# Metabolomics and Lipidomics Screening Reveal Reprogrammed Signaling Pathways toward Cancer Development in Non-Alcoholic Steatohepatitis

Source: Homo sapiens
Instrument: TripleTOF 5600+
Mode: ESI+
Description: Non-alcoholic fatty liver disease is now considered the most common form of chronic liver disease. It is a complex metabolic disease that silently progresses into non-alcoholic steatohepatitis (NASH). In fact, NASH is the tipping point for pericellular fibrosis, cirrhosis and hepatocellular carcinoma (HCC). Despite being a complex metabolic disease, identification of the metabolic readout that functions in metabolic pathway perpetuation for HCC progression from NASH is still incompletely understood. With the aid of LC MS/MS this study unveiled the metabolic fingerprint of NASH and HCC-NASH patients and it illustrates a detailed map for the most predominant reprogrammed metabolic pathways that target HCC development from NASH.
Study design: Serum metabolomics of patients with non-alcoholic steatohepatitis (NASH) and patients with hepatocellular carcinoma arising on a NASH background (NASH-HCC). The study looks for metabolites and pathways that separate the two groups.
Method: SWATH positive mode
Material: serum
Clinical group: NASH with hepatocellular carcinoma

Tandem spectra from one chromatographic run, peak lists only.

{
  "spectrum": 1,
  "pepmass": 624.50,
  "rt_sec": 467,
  "masses": [622.7709, 615.7864, 615.2839, 614.7852, 605.3103, 604.7970, 604.2947, 603.7938, 575.2979, 574.2981, 544.2424, 446.2554, 445.2533, 431.1571, 403.1647, 302.1022, 284.0896, 120.0814],
  "heights": [34, 17, 48, 50, 22, 38, 79, 100, 21, 59, 17, 17, 53, 18, 17, 16, 16, 21]
}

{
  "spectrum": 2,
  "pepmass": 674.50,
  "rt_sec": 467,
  "masses": [667.4006, 667.3164, 666.8171, 666.3823, 654.3273, 652.2853, 651.7812, 651.2812, 649.3727, 647.3387, 646.3339, 645.3329, 593.2178, 575.2063, 574.2953, 446.1516, 445.2535, 428.1398],
  "heights": [13, 14, 14, 20, 12, 14, 18, 31, 17, 12, 35, 100, 16, 14, 39, 18, 41, 12]
}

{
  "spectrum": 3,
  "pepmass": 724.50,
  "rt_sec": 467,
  "masses": [721.4012, 717.2825, 715.8896, 715.3890, 714.2718, 713.7756, 711.4177, 710.4002, 709.4111, 708.4062, 707.4102, 706.7900, 706.2867, 705.7841, 705.4088, 701.2931, 686.4246, 685.4298],
  "heights": [38, 31, 30, 27, 27, 36, 21, 31, 36, 46, 100, 23, 60, 63, 21, 22, 24, 43]
}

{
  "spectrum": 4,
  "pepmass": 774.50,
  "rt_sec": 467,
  "masses": [770.8576, 770.3552, 769.8562, 769.3528, 768.8517, 766.3906, 765.3756, 760.3470, 759.8455, 759.4230, 758.4183, 754.4051, 751.4098, 675.8163, 646.3313, 645.3361, 574.2908, 445.2522],
  "heights": [6, 20, 65, 85, 100, 7, 8, 9, 5, 8, 18, 5, 6, 5, 8, 20, 9, 10]
}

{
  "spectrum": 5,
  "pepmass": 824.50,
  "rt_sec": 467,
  "masses": [822.4882, 821.4706, 820.4600, 819.4832, 818.4719, 818.3112, 817.7968, 816.4659, 815.4578, 810.4681, 809.8085, 809.5071, 808.4860, 807.8066, 807.3184, 806.8079, 804.9782, 796.5093],
  "heights": [24, 27, 46, 51, 100, 31, 27, 32, 26, 27, 35, 37, 93, 27, 46, 60, 24, 23]
}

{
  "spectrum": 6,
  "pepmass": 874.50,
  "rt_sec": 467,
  "masses": [874.4874, 866.4753, 865.4767, 864.4662, 863.4858, 862.4965, 861.4944, 860.4868, 859.9560, 855.5037, 854.4977, 853.5276, 852.5032, 850.4695, 840.5251, 839.5124, 838.5040, 274.0885],
  "heights": [19, 29, 27, 80, 24, 35, 42, 100, 21, 25, 48, 21, 31, 18, 20, 29, 53, 16]
}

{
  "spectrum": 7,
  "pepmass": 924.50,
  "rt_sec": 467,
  "masses": [921.5413, 920.5264, 919.5403, 915.5191, 912.5015, 911.4673, 910.4610, 909.4637, 908.4870, 907.5387, 906.5085, 905.5425, 905.4623, 904.6920, 904.4880, 902.5004, 901.4901, 901.2064],
  "heights": [33, 59, 43, 29, 26, 20, 24, 36, 86, 37, 100, 52, 22, 21, 29, 33, 21, 22]
}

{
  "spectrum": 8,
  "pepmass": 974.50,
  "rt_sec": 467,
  "masses": [974.5139, 972.5641, 971.5600, 968.8488, 968.5170, 968.1859, 967.8667, 967.5288, 967.1882, 966.5086, 966.1734, 961.5212, 961.1836, 959.5491, 954.5230, 954.1865, 953.8546, 953.5117],
  "heights": [35, 56, 100, 35, 39, 42, 47, 53, 42, 38, 30, 57, 43, 33, 51, 80, 61, 46]
}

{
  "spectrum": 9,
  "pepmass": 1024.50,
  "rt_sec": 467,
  "masses": [1022.5144, 1021.5157, 1020.5186, 1019.5511, 1017.5623, 1013.5042, 1007.5561, 1006.5353, 1005.5392, 1004.5270, 1003.5435, 1001.5734],
  "heights": [21, 63, 100, 8, 5, 4, 8, 10, 26, 12, 23, 4]
}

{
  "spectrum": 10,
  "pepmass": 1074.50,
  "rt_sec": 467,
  "masses": [1072.5887, 1071.6318, 1070.6292, 1064.4879, 1063.6633, 1062.6349, 1061.6505, 1061.6094, 1060.6539, 1059.4766, 1058.6161, 1058.4875, 1057.6324, 1056.6206, 1055.6067, 1043.6447, 741.2750, 740.2986],
  "heights": [52, 45, 100, 31, 21, 25, 44, 21, 99, 41, 36, 57, 28, 58, 29, 25, 20, 32]
}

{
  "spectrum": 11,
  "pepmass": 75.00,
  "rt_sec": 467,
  "masses": [73.0611, 72.0796, 70.0622, 69.0423, 61.0350, 60.0812, 60.0475, 59.0507, 58.0671, 56.0480, 55.0541, 53.0381, 53.0023, 51.0248],
  "heights": [4, 3, 8, 25, 21, 7, 10, 100, 3, 7, 11, 4, 12, 4]
}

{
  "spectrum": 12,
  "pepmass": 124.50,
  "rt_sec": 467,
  "masses": [121.0285, 118.0856, 116.0699, 114.0919, 106.0649, 91.0534, 84.0445, 77.0372, 73.0656, 72.0801, 70.0648, 67.0540, 65.0384, 59.0704, 59.0487, 58.0647, 57.0350, 56.0484],
  "heights": [9, 100, 7, 7, 9, 12, 10, 7, 24, 15, 15, 7, 14, 13, 24, 37, 8, 7]
}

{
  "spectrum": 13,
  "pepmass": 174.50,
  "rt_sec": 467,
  "masses": [169.0829, 163.1238, 163.0366, 162.1124, 161.1023, 158.0936, 153.1345, 149.0223, 135.0407, 125.0987, 107.0824, 91.0530, 84.9593, 77.0377, 70.0640, 69.0694, 67.0525, 55.0529],
  "heights": [26, 36, 44, 82, 34, 27, 27, 100, 48, 29, 32, 46, 35, 34, 26, 34, 30, 25]
}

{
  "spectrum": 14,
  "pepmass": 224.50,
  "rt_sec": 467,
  "masses": [220.1819, 217.1090, 216.1582, 215.1325, 214.0902, 205.1564, 189.0746, 188.0697, 177.1234, 165.0553, 159.0617, 149.0214, 145.1013, 134.0592, 129.0689, 100.0744, 93.0696, 91.0539],
  "heights": [23, 12, 100, 11, 15, 67, 11, 17, 12, 17, 16, 58, 13, 24, 14, 76, 12, 15]
}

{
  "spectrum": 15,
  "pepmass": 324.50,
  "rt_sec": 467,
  "masses": [321.1577, 317.1232, 315.1881, 311.1891, 309.1996, 305.1533, 303.1360, 301.1459, 271.1623, 241.0978, 195.1115, 163.0963, 149.0237, 133.0888, 131.0761, 129.0566, 89.0597, 86.0594],
  "heights": [43, 68, 72, 73, 50, 42, 100, 69, 44, 47, 43, 47, 43, 46, 49, 50, 51, 53]
}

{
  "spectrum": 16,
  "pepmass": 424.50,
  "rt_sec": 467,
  "masses": [420.2630, 419.7565, 419.2510, 417.2546, 416.2574, 415.2530, 411.2197, 409.1802, 401.2530, 371.2280, 327.2032, 265.1609, 221.1364, 207.0315, 177.1113, 133.0851, 89.0589, 86.0592],
  "heights": [4, 6, 4, 7, 32, 100, 5, 6, 4, 6, 4, 6, 9, 4, 18, 37, 22, 6]
}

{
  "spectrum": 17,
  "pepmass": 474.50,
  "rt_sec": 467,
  "masses": [472.2778, 467.1815, 462.2893, 461.2868, 460.2873, 459.2806, 455.2488, 454.2162, 453.2120, 415.2561, 371.2297, 309.1935, 265.1652, 221.1404, 177.1127, 134.0886, 133.0860, 89.0589],
  "heights": [10, 7, 7, 14, 49, 100, 25, 14, 62, 9, 7, 6, 8, 12, 32, 6, 56, 23]
}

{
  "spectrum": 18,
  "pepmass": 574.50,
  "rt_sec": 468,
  "masses": [572.3350, 571.3536, 571.2803, 570.3556, 569.8037, 566.3182, 565.3035, 562.3268, 561.8090, 561.3059, 560.8044, 560.3257, 558.2951, 557.2571, 551.2203, 550.7982, 550.3179, 543.3016],
  "heights": [29, 17, 35, 49, 19, 19, 28, 24, 22, 45, 17, 100, 23, 50, 17, 19, 23, 39]
}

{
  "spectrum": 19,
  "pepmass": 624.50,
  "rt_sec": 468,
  "masses": [622.7751, 615.7927, 615.2887, 614.7867, 610.3444, 610.1859, 605.3121, 604.7975, 604.2961, 603.7956, 575.2958, 574.2978, 562.2527, 544.2413, 445.2539, 431.1611, 403.1636, 120.0819],
  "heights": [30, 17, 46, 51, 18, 14, 23, 36, 77, 100, 20, 60, 17, 18, 53, 19, 17, 15]
}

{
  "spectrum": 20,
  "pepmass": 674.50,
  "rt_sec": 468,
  "masses": [671.3015, 668.3873, 666.3838, 653.3223, 652.8019, 651.7814, 651.2827, 649.3687, 646.3370, 645.3303, 593.2245, 575.2111, 574.2958, 446.2584, 446.1530, 445.2545, 428.1417, 274.1030],
  "heights": [16, 13, 20, 12, 12, 19, 26, 14, 37, 100, 13, 12, 41, 12, 20, 43, 16, 11]
}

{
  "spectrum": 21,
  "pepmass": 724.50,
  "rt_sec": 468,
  "masses": [721.4146, 715.8897, 715.3975, 713.7767, 711.4167, 710.4183, 709.4178, 708.4165, 707.4111, 706.7894, 706.2895, 705.7910, 705.4290, 700.4303, 699.4361, 697.4310, 686.4384, 685.4302],
  "heights": [41, 24, 29, 25, 30, 30, 39, 50, 98, 31, 52, 47, 29, 30, 31, 36, 41, 100]
}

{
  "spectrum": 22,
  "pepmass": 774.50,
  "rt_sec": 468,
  "masses": [770.8550, 770.3561, 769.8538, 769.3509, 768.8525, 766.3902, 765.3371, 760.3453, 759.8395, 759.4205, 758.4158, 753.4048, 752.4514, 646.3294, 645.3325, 574.2919, 460.1622, 445.2501],
  "heights": [5, 17, 47, 85, 100, 7, 7, 6, 6, 7, 16, 6, 5, 8, 20, 11, 5, 11]
}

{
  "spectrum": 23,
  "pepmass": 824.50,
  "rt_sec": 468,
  "masses": [822.3734, 820.4945, 819.4807, 818.4785, 817.8020, 816.4701, 811.4441, 810.4980, 809.8215, 809.5013, 808.4962, 807.4609, 807.3184, 806.8125, 805.4775, 804.4647, 803.3065, 796.5001],
  "heights": [23, 44, 36, 95, 29, 32, 26, 31, 33, 53, 100, 27, 33, 45, 25, 29, 22, 32]
}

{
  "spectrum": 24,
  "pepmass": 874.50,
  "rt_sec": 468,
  "masses": [867.4832, 866.4805, 865.4730, 864.4569, 863.5247, 862.4877, 861.4878, 860.9676, 860.4874, 859.9561, 858.4688, 855.4952, 854.4945, 852.5206, 851.4672, 850.4879, 838.5071, 274.0865],
  "heights": [22, 26, 59, 100, 15, 27, 72, 22, 88, 27, 19, 28, 51, 43, 27, 20, 29, 18]
}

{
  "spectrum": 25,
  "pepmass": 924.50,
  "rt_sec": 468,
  "masses": [921.5031, 920.1670, 919.5542, 915.4996, 914.5226, 912.4738, 910.4813, 909.4841, 908.5194, 908.4615, 907.5564, 907.4747, 906.5081, 905.5452, 905.4597, 904.5016, 903.4632, 769.3577],
  "heights": [41, 26, 77, 33, 22, 27, 37, 41, 75, 38, 58, 25, 91, 100, 32, 46, 26, 22]
}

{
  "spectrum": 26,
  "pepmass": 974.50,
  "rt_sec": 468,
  "masses": [974.5052, 972.5599, 971.5668, 968.5200, 968.1866, 967.8624, 967.5245, 967.1871, 966.5078, 962.5312, 961.5185, 961.1857, 959.5638, 954.8536, 954.5237, 954.1906, 953.8545, 953.5224],
  "heights": [41, 58, 100, 46, 31, 27, 51, 26, 42, 25, 64, 36, 37, 27, 51, 70, 76, 56]
}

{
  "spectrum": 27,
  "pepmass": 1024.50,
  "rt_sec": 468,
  "masses": [1022.5367, 1021.5232, 1020.5165, 1019.5690, 1018.5579, 1016.5551, 1015.5377, 1009.5518, 1007.5453, 1006.5399, 1005.5470, 1004.5533, 1003.5557, 1001.5492],
  "heights": [21, 68, 100, 6, 3, 4, 4, 3, 9, 16, 28, 15, 30, 7]
}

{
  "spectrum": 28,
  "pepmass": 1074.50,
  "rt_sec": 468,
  "masses": [1072.5985, 1071.6349, 1070.6334, 1070.5277, 1063.5682, 1062.6350, 1061.6490, 1060.6418, 1060.4624, 1059.4950, 1058.4822, 1057.6184, 1056.6243, 1055.5856, 1054.6074, 1054.4987, 1053.5312, 1051.9178],
  "heights": [74, 34, 48, 21, 20, 58, 54, 100, 26, 38, 65, 41, 81, 29, 26, 27, 21, 37]
}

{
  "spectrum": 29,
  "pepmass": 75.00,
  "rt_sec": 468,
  "masses": [73.0650, 72.0838, 72.0430, 71.0516, 70.0667, 69.0447, 62.0342, 61.0394, 59.0499, 58.0279, 55.0548, 53.0383, 53.0024, 51.0219],
  "heights": [5, 3, 5, 4, 7, 24, 5, 16, 100, 5, 4, 4, 21, 6]
}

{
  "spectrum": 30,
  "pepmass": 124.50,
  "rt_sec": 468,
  "masses": [122.0703, 121.0265, 118.0851, 109.0664, 107.0748, 103.0532, 91.0536, 79.0534, 77.0360, 73.0641, 72.0802, 70.0635, 67.0488, 65.0380, 59.0709, 59.0487, 58.0646, 56.0490],
  "heights": [12, 14, 100, 12, 12, 12, 14, 16, 17, 32, 13, 18, 12, 23, 15, 41, 59, 12]
}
